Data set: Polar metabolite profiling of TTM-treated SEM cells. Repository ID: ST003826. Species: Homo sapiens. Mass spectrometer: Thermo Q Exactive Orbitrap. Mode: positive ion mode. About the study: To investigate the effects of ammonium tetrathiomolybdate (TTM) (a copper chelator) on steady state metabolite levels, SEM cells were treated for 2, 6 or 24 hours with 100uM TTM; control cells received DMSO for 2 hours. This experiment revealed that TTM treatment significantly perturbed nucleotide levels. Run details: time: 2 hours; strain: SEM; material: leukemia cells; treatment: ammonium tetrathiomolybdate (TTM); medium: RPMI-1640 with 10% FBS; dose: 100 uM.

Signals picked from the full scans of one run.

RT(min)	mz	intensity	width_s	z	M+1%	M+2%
1.52	745.595	2.0e6	20	-	-	-
1.52	483.065	1.5e6	32	-	-	-
1.52	675.544	1.3e6	22	1	43	-
1.52	541.119	1.1e6	30	-	-	-
1.52	748.580	1.1e6	24	1	31	-
1.52	726.544	1.1e6	26	1	56	-
1.52	731.607	1.0e6	24	-	-	-
1.53	442.038	2.8e6	15	1	22	8
1.53	474.010	2.8e6	16	1	22	16
1.53	753.563	1.8e6	36	-	-	-
1.57	315.123	3.9e6	21	1	21	-
1.59	149.060	1.4e7	22	1	10	-
1.59	299.162	1.8e6	11	-	-	-
1.61	332.150	2.5e6	22	-	-	-
1.63	251.165	3.3e6	18	1	15	-
1.63	524.373	2.1e6	25	1	26	-
1.63	163.076	2.1e6	29	-	-	-
1.63	269.175	2.1e6	17	1	19	-
1.63	280.137	2.0e6	42	1	22	-
1.63	357.215	2.0e6	13	-	-	-
1.63	359.204	1.9e6	17	-	-	-
1.63	311.186	1.4e6	13	1	20	-
1.65	522.357	1.8e6	25	1	28	-
1.71	360.181	3.3e6	25	-	-	-
1.71	74.097	2.2e6	15	-	-	-
1.71	496.341	1.2e6	29	-	-	-
1.71	264.079	1.2e6	29	-	-	-
1.73	380.164	1.9e6	27	1	24	-
1.76	160.043	1.7e6	25	-	-	-
1.78	335.106	2.2e6	24	1	17	-
1.78	393.160	1.4e6	25	1	22	-
1.80	251.186	1.4e6	33	1	15	-
2.05	226.181	1.2e6	31	-	-	-
2.09	459.069	2.3e6	14	1	20	7
2.09	517.122	1.2e6	14	1	26	-
2.28	192.160	4.9e6	15	1	10	-
2.28	239.149	1.9e6	50	1	12	-
2.30	153.103	1.4e6	16	1	11	-
2.40	195.123	5.6e6	16	1	9	-
2.40	114.092	1.3e6	57	-	-	-
2.50	332.332	3.9e7	67	1	24	3
2.50	360.363	8.0e6	67	1	29	-
2.50	198.077	1.6e6	54	-	-	-
2.54	125.071	5.1e6	21	1	7	-
2.61	151.097	1.8e6	19	1	6	-
2.61	95.061	1.5e6	16	-	-	-
2.67	221.056	3.8e6	14	1	11	-
2.67	187.061	2.8e6	24	1	9	-
2.71	169.098	6.9e6	21	1	9	-
2.71	212.056	1.8e6	14	1	10	-
2.71	138.055	1.2e6	14	-	-	-
2.77	109.076	1.3e6	22	-	-	-
2.79	79.021	1.7e7	5	-	-	-
2.79	184.061	1.8e6	17	1	11	-
2.81	137.071	9.0e6	17	-	-	-
2.81	417.022	1.3e6	16	-	-	-
2.81	140.071	1.2e6	23	-	-	-
2.82	155.082	9.7e7	15	1	8	-
2.82	83.061	7.4e6	16	1	4	-
2.82	475.075	1.2e6	16	1	24	-
2.86	304.300	2.8e7	60	-	-	-
2.86	79.021	1.9e7	10	1	3	5
2.86	123.056	2.6e6	18	1	7	-
2.86	324.065	1.1e6	15	1	14	-
2.88	111.092	2.2e6	87	-	-	-
2.88	179.082	1.2e6	20	-	-	-
2.90	199.108	1.2e6	30	1	11	-
2.92	305.304	6.3e6	60	1	12	-
2.96	141.066	5.9e6	20	1	7	-
2.96	126.055	2.8e6	5	-	-	-
3.06	126.055	6.3e6	10	1	7	-
3.06	477.951	3.4e6	43	1	17	-
3.06	95.061	2.4e6	16	-	-	-
3.13	243.113	2.3e6	13	1	9	-
3.13	185.082	1.1e6	24	-	-	-
3.15	347.145	1.0e6	13	-	-	-
3.17	139.087	4.6e6	15	1	8	-
3.17	121.076	4.3e6	22	1	9	-
3.17	127.039	2.7e6	15	1	7	-
3.17	461.360	1.0e6	194	-	-	-
3.19	289.092	3.4e6	15	1	15	-
3.23	207.074	1.4e6	11	-	-	-
3.25	186.090	1.7e6	25	-	-	-
3.25	139.051	1.3e6	21	-	-	-
3.25	343.131	1.0e6	13	1	16	-
3.27	185.093	2.5e8	26	1	9	-
3.27	149.071	6.7e6	30	1	8	-
3.27	114.075	4.2e6	5	-	-	-
3.27	221.093	2.0e6	23	1	15	-
3.27	193.078	1.3e6	15	1	20	-
3.27	120.068	1.1e6	20	-	-	-
3.29	167.082	1.7e7	28	1	8	-
3.29	79.021	7.9e6	8	-	-	-
3.29	474.011	6.2e6	24	1	17	13
3.29	239.103	2.0e6	23	-	-	-
3.29	121.040	1.5e6	21	1	9	-
3.29	487.006	1.4e6	25	1	26	18
3.31	185.101	1.5e6	25	-	-	-
3.31	257.114	1.2e6	24	1	17	-
3.32	879.882	1.1e6	18	-	-	-
3.34	95.061	6.2e6	6	1	7	-
3.36	79.021	7.8e6	10	-	-	-
3.36	466.909	6.6e6	24	1	16	19
3.36	232.155	6.4e6	17	1	13	-
3.36	126.055	3.9e6	17	-	-	-
3.36	170.082	3.4e6	22	1	11	-
3.36	185.086	1.5e6	23	-	-	-
3.36	114.068	1.5e6	13	-	-	-
3.36	880.877	1.0e6	17	-	-	-
3.38	113.071	2.0e8	13	1	6	-
3.38	127.087	1.2e7	17	-	-	-
3.38	878.879	3.0e6	18	-	-	-
3.40	873.924	4.9e6	17	1	41	37
3.40	212.056	1.6e6	26	-	-	-
3.42	228.087	1.6e6	34	-	-	-
3.42	81.045	1.2e6	7	-	-	-
3.44	79.021	6.0e6	7	-	-	-
3.46	450.934	1.7e7	21	1	15	13
3.46	99.056	1.2e7	14	1	5	-
3.46	111.092	2.3e6	44	-	-	-
3.46	217.071	1.3e6	40	-	-	-
3.48	168.066	2.5e6	26	-	-	-
3.48	445.947	1.3e6	31	-	-	-
3.52	445.979	1.7e8	36	1	17	13
3.52	79.022	5.0e6	5	-	-	-
3.53	171.077	3.1e7	16	1	8	1
3.53	125.071	3.2e6	14	1	8	-
3.53	410.942	2.9e6	34	1	17	14
3.53	162.076	2.5e6	15	1	9	-
3.53	335.107	1.2e6	36	1	19	-
3.61	153.066	1.7e6	63	-	-	-
3.69	79.021	2.4e6	11	-	-	-
3.78	138.055	1.9e6	7	-	-	-
3.78	74.097	1.5e6	24	-	-	-
3.88	156.066	4.3e6	40	1	8	-
3.88	95.061	1.4e6	24	-	-	-
3.90	157.098	7.7e6	20	1	8	-
3.92	174.077	4.6e6	21	1	8	-
3.92	79.021	1.6e6	53	-	-	-
3.92	257.077	1.5e6	45	-	-	-
4.01	215.103	9.4e6	26	1	10	-
4.01	99.056	2.7e6	24	-	-	-
4.03	143.082	1.9e8	16	1	7	-
4.03	125.071	1.1e7	15	1	7	-
4.03	107.061	2.2e6	16	1	7	-
4.03	144.079	1.6e6	14	1	7	-
4.07	143.077	1.1e6	10	-	-	-
4.09	218.139	1.7e6	20	1	12	-
4.11	287.124	1.8e6	37	1	16	-
4.13	251.103	2.0e6	23	1	15	-
4.13	413.996	1.3e6	9	-	-	-
4.19	117.085	2.0e6	6	-	-	-
4.20	173.093	4.6e6	17	1	8	-
4.22	186.077	8.8e6	20	1	9	-
4.24	114.067	2.3e6	15	1	6	5
4.28	117.085	3.0e6	7	1	5	-
4.30	129.066	1.5e7	15	1	6	-
4.30	111.056	3.7e6	9	1	9	-
4.38	157.061	1.1e6	30	1	10	-
4.40	162.076	2.2e6	20	1	7	-
4.47	125.071	4.2e6	10	-	-	-
4.49	201.088	3.2e7	47	1	9	-
4.49	220.118	5.5e6	49	-	-	-
4.49	269.114	2.3e6	49	-	-	-
4.49	120.066	1.9e6	20	-	-	-
4.51	165.066	1.7e6	24	1	9	-
4.51	187.108	1.4e6	29	-	-	-
4.61	166.087	9.4e6	37	1	10	-
4.61	129.105	8.1e6	31	-	-	-
4.61	120.081	6.1e6	37	1	9	-
4.63	176.114	1.6e7	36	-	-	-
4.63	175.111	1.3e6	35	-	-	-
4.76	809.980	2.2e7	55	1	36	24
4.76	111.056	3.2e6	3	-	-	-
4.76	378.970	1.9e6	53	-	-	-
4.78	414.007	1.5e8	56	1	17	8
4.88	183.077	4.9e6	30	-	-	-
4.88	197.093	4.4e6	9	1	10	-
4.88	227.103	3.3e6	10	1	11	-
4.88	256.093	2.6e6	36	1	11	-
4.88	398.978	1.7e6	9	1	17	13
4.88	353.117	1.5e6	8	1	21	-
4.88	184.061	1.4e6	13	-	-	-
4.89	258.098	1.6e6	11	1	16	-
4.89	275.077	1.4e6	10	1	15	-
4.89	241.082	1.4e6	7	1	12	-
4.89	245.114	1.3e6	91	-	-	-
4.89	491.985	1.1e6	24	-	-	-
4.89	243.098	1.1e6	43	1	19	-
4.89	127.051	1.0e6	11	-	-	-
4.91	294.155	3.5e6	13	1	13	-
4.91	276.145	1.4e6	11	1	16	-
4.91	274.093	1.1e6	21	1	13	-
4.97	113.071	1.3e7	28	1	6	-
4.97	139.119	2.2e6	3	-	-	-
4.99	173.093	1.5e8	20	1	8	1
4.99	155.082	1.0e7	37	1	8	-
4.99	137.071	2.9e6	24	1	9	-
4.99	216.087	2.1e6	45	1	11	-
4.99	214.072	2.1e6	39	1	11	-
